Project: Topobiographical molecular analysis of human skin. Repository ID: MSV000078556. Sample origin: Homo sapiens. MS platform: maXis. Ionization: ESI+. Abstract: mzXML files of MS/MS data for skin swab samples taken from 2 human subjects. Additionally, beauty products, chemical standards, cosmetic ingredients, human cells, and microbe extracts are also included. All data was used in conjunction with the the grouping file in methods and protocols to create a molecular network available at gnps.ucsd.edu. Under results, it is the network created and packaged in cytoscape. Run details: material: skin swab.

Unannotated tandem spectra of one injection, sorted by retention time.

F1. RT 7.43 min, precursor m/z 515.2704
{"m_z": [133.084, 142.937, 176.101, 206.922, 213.947, 227.171, 239.144, 250.141, 285.213, 301.202, 315.289, 347.255, 354.245, 362.175, 379.208, 394.224, 397.271, 398.273, 408.885, 411.307, 435.298, 435.370, 436.388, 444.202, 455.314, 456.316, 457.028, 513.359], "RelativeIntensity": [17, 42, 17, 17, 17, 17, 23, 15, 16, 15, 19, 17, 17, 16, 17, 17, 40, 21, 15, 34, 23, 28, 32, 16, 32, 17, 19, 100]}

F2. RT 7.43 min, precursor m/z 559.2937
{"m_z": [131.008, 142.937, 160.950, 185.156, 193.043, 201.038, 239.086, 243.994, 249.125, 265.083, 367.282, 391.271, 392.308, 395.191, 411.304, 425.300, 435.299, 435.389, 437.405, 439.349, 455.338, 480.336, 480.424, 485.352, 515.276, 517.247, 557.389, 559.286], "RelativeIntensity": [2, 5, 2, 2, 2, 2, 4, 2, 2, 2, 2, 2, 2, 2, 4, 2, 3, 2, 2, 3, 3, 2, 2, 2, 2, 2, 2, 100]}

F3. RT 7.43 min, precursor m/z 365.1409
{"m_z": [116.980, 127.990, 151.096, 164.077, 165.077, 201.038, 217.047, 223.057, 225.039, 239.060, 319.189, 325.172, 333.216, 342.186, 347.311, 348.325, 363.282], "RelativeIntensity": [82, 68, 68, 82, 82, 75, 46, 75, 75, 68, 75, 86, 89, 71, 96, 100, 46]}

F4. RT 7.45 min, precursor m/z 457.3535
{"m_z": [107.080, 119.086, 126.094, 129.070, 137.099, 141.113, 203.104, 207.093, 255.131, 282.274, 283.284, 286.262, 300.283, 312.278, 351.200, 367.301, 371.217, 424.333, 439.346, 441.370, 454.304, 455.186, 455.312, 457.349], "RelativeIntensity": [4, 4, 4, 3, 3, 3, 3, 3, 3, 4, 3, 4, 8, 3, 3, 4, 4, 2, 4, 2, 3, 3, 2, 100]}

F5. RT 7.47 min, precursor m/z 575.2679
{"m_z": [164.980, 180.984, 182.996, 207.008, 209.006, 211.009, 225.105, 273.129, 284.113, 288.203, 319.184, 325.205, 343.216, 456.348, 479.401, 480.392, 494.289, 496.409, 512.254, 572.253, 573.231, 573.307, 573.405, 575.260], "RelativeIntensity": [5, 5, 4, 6, 5, 5, 6, 5, 6, 5, 4, 5, 9, 5, 4, 4, 5, 9, 5, 4, 7, 4, 3, 100]}

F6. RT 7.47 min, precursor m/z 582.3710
{"m_z": [159.129, 199.121, 204.134, 220.056, 243.150, 243.228, 283.172, 303.218, 312.264, 321.229, 321.972, 330.211, 457.348, 457.474, 458.351, 459.357, 501.375, 502.390, 503.384, 580.355], "RelativeIntensity": [4, 4, 6, 4, 4, 4, 4, 4, 4, 4, 4, 4, 100, 5, 42, 7, 12, 4, 6, 4]}

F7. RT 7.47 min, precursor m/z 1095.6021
{"m_z": [193.052, 243.163, 439.337, 458.345, 479.314, 529.350, 559.287, 560.292, 561.286, 562.269, 575.264, 681.463, 901.376, 1095.592], "RelativeIntensity": [3, 3, 10, 4, 3, 3, 100, 31, 18, 3, 6, 3, 3, 31]}

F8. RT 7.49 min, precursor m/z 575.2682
{"m_z": [101.059, 148.961, 164.070, 181.048, 243.057, 245.179, 245.222, 247.188, 255.102, 273.185, 283.182, 295.167, 307.195, 309.275, 325.207, 339.210, 343.224, 355.224, 393.924, 429.254, 443.331, 479.396, 480.386, 493.279, 496.421, 497.421, 572.474, 575.263], "RelativeIntensity": [5, 6, 7, 6, 5, 5, 5, 5, 5, 7, 5, 6, 9, 9, 4, 5, 6, 5, 7, 6, 5, 16, 5, 5, 21, 15, 6, 100]}

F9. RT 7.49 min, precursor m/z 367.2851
{"m_z": [99.007, 111.049, 130.979, 140.988, 142.976, 189.004, 189.034, 235.125, 243.091, 254.972, 259.081, 298.221, 320.205, 324.331, 327.166, 334.168, 337.202, 340.175, 351.162, 365.134, 365.285, 365.314, 365.413], "RelativeIntensity": [5, 5, 5, 6, 6, 5, 6, 7, 5, 5, 5, 5, 5, 5, 4, 5, 5, 4, 5, 100, 3, 7, 5]}

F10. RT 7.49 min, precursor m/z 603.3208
{"m_z": [125.050, 142.936, 151.032, 165.972, 177.047, 193.042, 195.057, 221.079, 237.073, 239.086, 243.128, 307.260, 309.281, 319.190, 325.211, 334.155, 337.204, 391.279, 480.434, 483.364, 484.370, 499.361, 500.373, 508.445, 523.360, 524.454, 525.457, 603.314], "RelativeIntensity": [1, 3, 2, 1, 2, 2, 1, 2, 1, 2, 1, 2, 1, 1, 3, 5, 1, 1, 2, 6, 3, 2, 1, 2, 4, 3, 2, 100]}

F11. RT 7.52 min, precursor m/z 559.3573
{"m_z": [111.079, 132.103, 133.084, 142.938, 160.950, 169.055, 177.107, 178.118, 209.107, 213.041, 221.075, 241.247, 254.141, 283.173, 286.275, 309.288, 329.294, 347.250, 395.330, 434.099, 435.355, 479.395, 480.395, 480.468, 485.164, 497.413, 507.393, 556.365], "RelativeIntensity": [11, 10, 37, 12, 11, 12, 13, 10, 10, 10, 10, 13, 10, 30, 10, 12, 10, 12, 11, 10, 10, 100, 40, 11, 10, 11, 10, 11]}

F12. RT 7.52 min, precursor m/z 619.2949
{"m_z": [145.099, 149.958, 177.110, 182.993, 187.041, 196.027, 243.119, 264.278, 293.206, 310.244, 323.161, 325.205, 330.186, 343.215, 349.243, 363.190, 365.144, 480.390, 523.420, 524.423, 540.451, 541.448, 541.985, 542.448, 545.393, 576.431, 617.396, 619.287], "RelativeIntensity": [6, 4, 9, 5, 5, 6, 4, 6, 4, 5, 4, 11, 7, 9, 5, 5, 8, 7, 11, 6, 18, 17, 5, 5, 5, 6, 6, 100]}

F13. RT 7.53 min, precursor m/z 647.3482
{"m_z": [105.030, 117.087, 133.979, 142.934, 185.950, 195.060, 209.081, 239.089, 243.115, 265.102, 283.108, 285.128, 287.142, 303.226, 308.185, 309.131, 329.168, 337.098, 347.254, 524.447, 527.391, 528.390, 543.397, 567.383, 568.482, 590.397, 632.350, 647.340], "RelativeIntensity": [3, 3, 3, 3, 3, 3, 3, 7, 7, 3, 4, 3, 3, 4, 3, 3, 3, 3, 4, 8, 14, 14, 4, 4, 6, 3, 3, 100]}

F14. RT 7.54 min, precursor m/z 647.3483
{"m_z": [141.113, 142.936, 193.043, 195.058, 221.071, 237.068, 239.084, 243.123, 265.101, 283.111, 287.145, 337.107, 347.251, 391.276, 439.347, 483.361, 523.352, 524.454, 527.391, 528.395, 543.388, 567.387, 568.367, 568.471, 569.480, 597.463, 645.421, 647.341], "RelativeIntensity": [1, 3, 1, 1, 1, 1, 2, 1, 2, 1, 1, 1, 1, 2, 1, 1, 1, 1, 12, 3, 1, 1, 1, 2, 2, 1, 1, 100]}

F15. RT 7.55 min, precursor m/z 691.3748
{"m_z": [142.939, 155.131, 207.154, 233.173, 237.070, 239.086, 265.100, 271.073, 273.221, 287.141, 303.231, 309.130, 361.252, 385.229, 411.297, 568.468, 571.416, 572.420, 573.414, 587.409, 589.433, 590.438, 591.427, 603.318, 604.309, 611.411, 687.461, 691.365], "RelativeIntensity": [6, 4, 4, 4, 8, 14, 4, 3, 4, 9, 3, 8, 4, 4, 4, 5, 31, 8, 7, 4, 5, 8, 12, 5, 5, 3, 4, 100]}

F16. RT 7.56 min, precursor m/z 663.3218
{"m_z": [128.078, 162.913, 177.111, 221.140, 231.035, 251.025, 254.214, 291.245, 317.213, 327.194, 332.038, 337.107, 337.243, 341.230, 345.201, 371.198, 394.307, 441.341, 540.445, 567.447, 568.477, 569.482, 579.455, 581.361, 584.471, 585.478, 614.391, 663.315], "RelativeIntensity": [8, 8, 9, 8, 8, 10, 10, 8, 11, 9, 9, 9, 9, 9, 9, 12, 10, 9, 10, 32, 44, 27, 11, 8, 100, 41, 9, 73]}

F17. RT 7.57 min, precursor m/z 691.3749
{"m_z": [142.937, 151.042, 155.072, 195.058, 237.071, 239.086, 241.105, 243.125, 265.104, 283.113, 295.116, 347.249, 365.130, 375.193, 391.270, 527.392, 571.415, 572.423, 573.422, 587.415, 589.424, 590.434, 591.436, 611.404, 612.494, 688.528, 689.485, 691.367], "RelativeIntensity": [2, 1, 1, 1, 1, 3, 1, 2, 2, 1, 2, 1, 3, 1, 2, 2, 17, 7, 2, 1, 2, 4, 3, 1, 2, 1, 2, 100]}

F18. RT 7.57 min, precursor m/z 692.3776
{"m_z": [142.939, 195.062, 237.070, 239.084, 243.119, 283.114, 287.146, 295.693, 309.123, 347.252, 367.335, 391.277, 392.287, 395.313, 439.339, 523.366, 527.396, 571.417, 572.420, 573.418, 587.411, 588.394, 590.430, 591.434, 611.408, 611.480, 613.509, 692.369], "RelativeIntensity": [13, 6, 7, 11, 5, 6, 4, 4, 5, 6, 4, 8, 4, 4, 5, 5, 9, 80, 26, 5, 4, 4, 4, 9, 4, 4, 4, 100]}

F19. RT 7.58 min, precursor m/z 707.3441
{"m_z": [99.078, 124.996, 133.087, 162.102, 177.132, 220.053, 282.163, 285.277, 343.784, 351.151, 365.135, 366.144, 382.234, 401.362, 572.403, 584.469, 595.681, 612.500, 613.509, 628.495, 629.503, 630.505, 633.455, 647.344, 648.330, 705.324, 705.515, 707.338], "RelativeIntensity": [7, 8, 9, 8, 8, 9, 10, 11, 9, 8, 22, 9, 7, 7, 7, 8, 9, 43, 13, 100, 43, 10, 10, 9, 9, 8, 8, 52]}

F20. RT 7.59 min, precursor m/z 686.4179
{"m_z": [571.414, 589.428, 590.431, 591.436, 605.396, 606.402], "RelativeIntensity": [11, 100, 32, 8, 4, 4]}

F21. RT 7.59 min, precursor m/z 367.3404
{"m_z": [109.101, 130.082, 131.083, 147.117, 159.116, 199.146, 201.174, 233.226, 241.190, 244.106, 245.098, 255.213, 275.269, 303.151, 324.327, 325.327, 349.324, 365.135], "RelativeIntensity": [5, 6, 7, 5, 8, 6, 5, 5, 4, 6, 6, 6, 7, 5, 4, 5, 6, 100]}

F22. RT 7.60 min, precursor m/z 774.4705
{"m_z": [105.067, 185.037, 204.896, 216.128, 233.064, 252.082, 365.140, 375.203, 382.284, 429.249, 448.293, 649.423, 659.469, 673.529, 675.526, 677.480, 678.479, 679.490, 680.491, 691.141, 691.363, 692.361, 693.452, 730.403, 743.567, 751.569], "RelativeIntensity": [4, 4, 3, 3, 4, 4, 3, 3, 4, 3, 4, 4, 14, 6, 3, 100, 47, 14, 9, 3, 8, 6, 5, 3, 4, 3]}

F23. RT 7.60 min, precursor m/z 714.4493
{"m_z": [114.061, 157.004, 371.163, 372.973, 469.290, 535.603, 589.430, 590.426, 591.439, 612.480, 613.507, 618.480, 629.504, 633.454, 634.460, 635.458, 638.375, 647.346, 712.084], "RelativeIntensity": [7, 7, 8, 8, 8, 8, 72, 28, 7, 6, 6, 5, 4, 100, 61, 13, 6, 4, 6]}

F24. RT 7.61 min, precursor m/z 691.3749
{"m_z": [133.086, 142.936, 177.050, 239.085, 243.120, 285.275, 307.261, 309.187, 331.174, 347.250, 371.237, 391.270, 499.354, 523.356, 523.438, 528.403, 571.415, 572.420, 587.413, 588.419, 589.423, 590.432, 591.437, 611.470, 612.465, 612.507, 613.498, 691.365], "RelativeIntensity": [2, 3, 2, 2, 2, 2, 1, 1, 1, 2, 1, 2, 1, 2, 1, 2, 16, 7, 4, 1, 2, 4, 4, 5, 2, 2, 2, 100]}

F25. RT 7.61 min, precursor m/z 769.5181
{"m_z": [133.085, 141.120, 144.958, 160.113, 299.053, 333.187, 365.120, 431.225, 475.257, 481.252, 528.279, 571.417, 610.307, 649.449, 655.491, 669.501, 672.524, 673.194, 673.531, 674.534, 675.523, 677.481, 677.607, 677.654, 677.959, 678.485, 693.449], "RelativeIntensity": [5, 4, 4, 5, 4, 4, 4, 5, 4, 4, 4, 3, 4, 4, 6, 4, 100, 4, 46, 15, 4, 81, 4, 4, 4, 10, 3]}

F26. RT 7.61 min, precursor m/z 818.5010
{"m_z": [204.072, 695.448, 703.495, 717.556, 718.556, 721.506, 722.509, 723.508], "RelativeIntensity": [3, 4, 4, 5, 8, 100, 56, 17]}

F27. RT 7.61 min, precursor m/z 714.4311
{"m_z": [147.101, 173.046, 177.094, 177.121, 194.111, 207.065, 241.099, 265.255, 311.162, 331.223, 374.210, 456.152, 548.372, 589.426, 590.440, 630.491, 632.959, 633.455, 634.454, 635.457, 635.718], "RelativeIntensity": [4, 4, 3, 5, 4, 4, 5, 4, 4, 4, 4, 4, 4, 26, 7, 6, 4, 100, 30, 17, 4]}

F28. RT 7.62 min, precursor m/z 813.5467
{"m_z": [124.992, 147.101, 224.130, 233.070, 309.273, 406.320, 441.366, 515.323, 517.351, 662.758, 700.526, 716.550, 717.556, 717.665, 718.557, 719.538, 721.508, 722.508, 724.381, 809.588, 811.563], "RelativeIntensity": [5, 5, 5, 6, 4, 5, 5, 4, 4, 4, 4, 100, 41, 4, 8, 4, 67, 14, 4, 4, 4]}

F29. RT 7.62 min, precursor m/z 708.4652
{"m_z": [133.085, 134.089, 162.966, 217.105, 225.123, 285.196, 285.275, 298.228, 327.158, 327.223, 353.293, 361.192, 362.144, 365.133, 385.260, 505.214, 584.465, 611.471, 612.480, 613.491, 626.847, 628.435, 628.498, 629.502, 630.507, 631.516, 633.452, 691.428], "RelativeIntensity": [3, 4, 4, 3, 4, 4, 5, 3, 4, 4, 3, 4, 3, 7, 4, 4, 4, 15, 11, 9, 3, 3, 100, 40, 9, 4, 14, 4]}

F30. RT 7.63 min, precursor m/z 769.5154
{"m_z": [94.063, 117.092, 175.132, 219.205, 265.158, 344.197, 501.859, 503.160, 539.447, 660.652, 672.525, 673.524, 674.530, 675.535, 677.482, 678.476, 693.446, 767.455], "RelativeIntensity": [4, 3, 4, 3, 3, 3, 3, 4, 3, 3, 100, 47, 12, 5, 96, 13, 4, 3]}

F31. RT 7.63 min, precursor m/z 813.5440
{"m_z": [133.088, 215.176, 233.069, 699.518, 715.579, 716.553, 716.773, 717.553, 718.560, 719.572, 721.507, 722.516], "RelativeIntensity": [3, 3, 6, 4, 3, 100, 3, 36, 6, 6, 47, 11]}

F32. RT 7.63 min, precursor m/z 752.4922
{"m_z": [133.083, 143.099, 145.013, 174.982, 177.007, 177.110, 177.982, 231.195, 260.927, 297.213, 311.004, 339.038, 443.235, 493.383, 576.286, 615.487, 628.498, 655.501, 656.516, 657.527, 672.526, 673.527, 674.534, 675.525, 677.487, 697.469, 748.971, 750.492], "RelativeIntensity": [8, 7, 7, 8, 7, 11, 7, 7, 6, 7, 8, 7, 7, 7, 8, 7, 10, 10, 12, 8, 100, 56, 11, 12, 22, 7, 8, 10]}

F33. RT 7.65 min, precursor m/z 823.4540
{"m_z": [135.113, 137.104, 227.914, 228.164, 309.191, 317.025, 337.082, 373.257, 391.785, 396.248, 401.230, 425.354, 482.453, 565.560, 569.533, 570.537, 643.538, 645.500, 703.495, 704.495, 721.501, 722.509, 723.516, 724.512, 725.523, 743.552, 744.559, 823.445], "RelativeIntensity": [6, 8, 6, 6, 6, 5, 5, 18, 5, 6, 5, 5, 5, 5, 7, 7, 5, 5, 35, 9, 12, 24, 15, 10, 7, 10, 11, 100]}

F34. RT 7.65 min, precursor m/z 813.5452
{"m_z": [97.099, 135.040, 157.124, 233.176, 253.178, 302.038, 335.208, 348.233, 437.183, 442.306, 457.194, 497.286, 617.588, 669.358, 700.549, 709.926, 716.547, 717.554, 717.634, 718.561, 719.543, 721.506, 722.517, 737.458, 737.502, 773.236, 791.280, 811.695], "RelativeIntensity": [5, 6, 5, 5, 5, 5, 5, 5, 5, 5, 4, 6, 7, 4, 5, 5, 100, 52, 5, 18, 4, 66, 4, 4, 4, 4, 4, 8]}

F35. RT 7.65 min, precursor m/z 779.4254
{"m_z": [127.151, 165.159, 185.078, 202.069, 221.134, 239.082, 283.107, 301.205, 309.275, 321.341, 331.162, 354.222, 386.138, 441.234, 472.332, 503.325, 615.459, 659.473, 660.458, 661.481, 675.480, 678.489, 679.491, 680.496, 699.515, 719.376, 750.403, 779.419], "RelativeIntensity": [9, 9, 11, 9, 10, 19, 7, 8, 11, 9, 8, 11, 9, 8, 8, 8, 16, 25, 12, 14, 7, 36, 35, 8, 16, 8, 8, 100]}

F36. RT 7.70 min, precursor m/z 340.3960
{"m_z": [95.086, 105.032, 116.081, 126.978, 163.075, 188.999, 211.162, 219.214, 233.226, 251.236, 293.281, 301.211, 301.254, 302.072, 331.224, 338.105, 340.392], "RelativeIntensity": [4, 8, 4, 4, 18, 4, 5, 5, 4, 6, 4, 3, 5, 4, 4, 16, 100]}

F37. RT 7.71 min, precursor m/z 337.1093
{"m_z": [120.877, 129.934, 158.070, 163.146, 173.133, 335.276], "RelativeIntensity": [79, 79, 68, 79, 71, 100]}

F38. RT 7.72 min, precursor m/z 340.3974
{"m_z": [105.032, 163.075, 176.984, 184.205, 307.191, 321.173, 338.111], "RelativeIntensity": [30, 100, 19, 15, 16, 17, 59]}

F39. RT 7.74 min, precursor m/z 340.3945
{"m_z": [105.033, 109.076, 121.097, 163.074, 183.098, 199.143, 219.143, 233.227, 321.216, 338.105, 338.189, 340.391], "RelativeIntensity": [7, 8, 7, 18, 8, 8, 8, 7, 7, 34, 8, 100]}

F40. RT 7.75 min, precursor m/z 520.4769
{"m_z": [143.102, 148.123, 164.151, 165.127, 203.144, 207.119, 216.186, 236.240, 245.135, 246.223, 249.120, 249.183, 250.153, 254.247, 272.259, 273.266, 283.263, 290.265, 291.194, 321.915, 436.090, 483.360, 483.668, 497.087, 498.857, 503.392, 517.338, 520.471], "RelativeIntensity": [4, 5, 4, 5, 5, 5, 4, 4, 4, 4, 5, 7, 4, 10, 37, 6, 4, 8, 4, 5, 5, 6, 4, 5, 5, 7, 4, 100]}

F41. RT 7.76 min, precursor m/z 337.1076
{"m_z": [109.060, 169.195, 188.999, 213.061, 245.067, 271.240, 301.182, 318.318, 335.117, 335.139, 337.103], "RelativeIntensity": [4, 4, 4, 4, 3, 4, 3, 5, 3, 3, 100]}

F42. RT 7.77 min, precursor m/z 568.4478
{"m_z": [109.100, 121.102, 123.117, 125.096, 137.129, 139.108, 153.123, 158.125, 165.163, 167.141, 171.133, 177.114, 199.167, 213.183, 247.240, 248.246, 265.252, 266.256, 283.264, 284.263, 285.275, 523.415, 529.499, 530.495, 547.526, 548.507, 565.435, 565.501], "RelativeIntensity": [5, 8, 10, 6, 8, 8, 10, 8, 7, 7, 8, 6, 8, 6, 41, 8, 100, 30, 42, 20, 6, 6, 8, 10, 10, 6, 6, 8]}

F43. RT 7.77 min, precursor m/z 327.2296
{"m_z": [97.103, 99.080, 110.102, 111.079, 115.072, 135.113, 136.125, 137.120, 153.126, 164.146, 175.148, 177.159, 197.134, 210.194, 214.188, 228.209, 247.240, 248.242, 249.253, 253.257, 263.228, 265.251, 266.257, 267.264, 281.238, 285.275, 286.279, 327.225], "RelativeIntensity": [5, 4, 4, 4, 7, 4, 5, 4, 4, 5, 4, 5, 4, 4, 8, 4, 5, 8, 4, 4, 4, 11, 23, 5, 4, 13, 7, 100]}

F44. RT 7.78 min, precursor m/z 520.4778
{"m_z": [123.079, 133.097, 153.075, 157.017, 226.250, 227.248, 245.101, 254.243, 272.256, 273.258, 274.267, 289.209, 309.276, 311.285, 351.222, 381.204, 384.335, 411.091, 421.365, 479.393, 481.357, 520.472], "RelativeIntensity": [10, 10, 10, 8, 5, 8, 8, 10, 22, 7, 10, 8, 23, 8, 9, 8, 9, 8, 10, 15, 8, 100]}

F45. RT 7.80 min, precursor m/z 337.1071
{"m_z": [167.034, 173.994, 289.233, 323.254, 335.116, 335.178, 335.247, 335.277, 337.103], "RelativeIntensity": [4, 4, 4, 5, 4, 4, 3, 4, 100]}

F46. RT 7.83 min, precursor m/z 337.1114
{"m_z": [199.025, 199.999, 256.256, 321.204, 322.314], "RelativeIntensity": [79, 69, 65, 100, 76]}

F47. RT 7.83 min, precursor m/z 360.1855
{"m_z": [105.031, 123.114, 133.085, 142.076, 153.063, 163.074, 164.077, 257.103, 340.173, 341.300], "RelativeIntensity": [30, 6, 5, 6, 5, 100, 16, 5, 6, 4]}

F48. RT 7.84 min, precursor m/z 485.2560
{"m_z": [133.087, 142.937, 173.976, 191.992, 209.116, 238.144, 247.131, 266.172, 323.067, 354.192, 373.224, 386.224, 389.130, 415.253, 461.155, 465.374, 466.894, 470.367, 471.308, 482.367, 482.442, 483.371], "RelativeIntensity": [37, 60, 23, 32, 23, 25, 26, 23, 26, 20, 21, 25, 23, 28, 23, 27, 27, 28, 25, 44, 28, 100]}

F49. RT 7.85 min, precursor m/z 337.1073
{"m_z": [175.108, 311.018, 327.240, 335.178, 337.103], "RelativeIntensity": [4, 4, 4, 3, 100]}

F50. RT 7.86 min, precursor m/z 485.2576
{"m_z": [121.097, 141.112, 142.936, 153.105, 195.095, 195.118, 211.136, 232.145, 233.057, 269.141, 286.268, 295.693, 300.285, 317.251, 324.191, 338.189, 365.257, 427.390, 446.800, 449.312, 482.363, 483.322, 483.378], "RelativeIntensity": [39, 40, 56, 35, 44, 37, 37, 46, 33, 40, 35, 40, 54, 39, 33, 33, 35, 33, 39, 42, 46, 37, 100]}

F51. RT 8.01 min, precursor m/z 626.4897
{"m_z": [133.085, 161.076, 205.106, 210.114, 249.126, 286.272, 299.149, 299.304, 309.313, 337.104, 371.247, 399.216, 413.208, 428.344, 482.868, 500.217, 543.217, 581.461, 594.192, 599.399, 609.452, 610.459, 623.340, 624.628, 626.482], "RelativeIntensity": [7, 7, 15, 7, 7, 8, 8, 8, 9, 8, 8, 9, 6, 7, 8, 7, 7, 13, 8, 7, 6, 8, 9, 5, 100]}
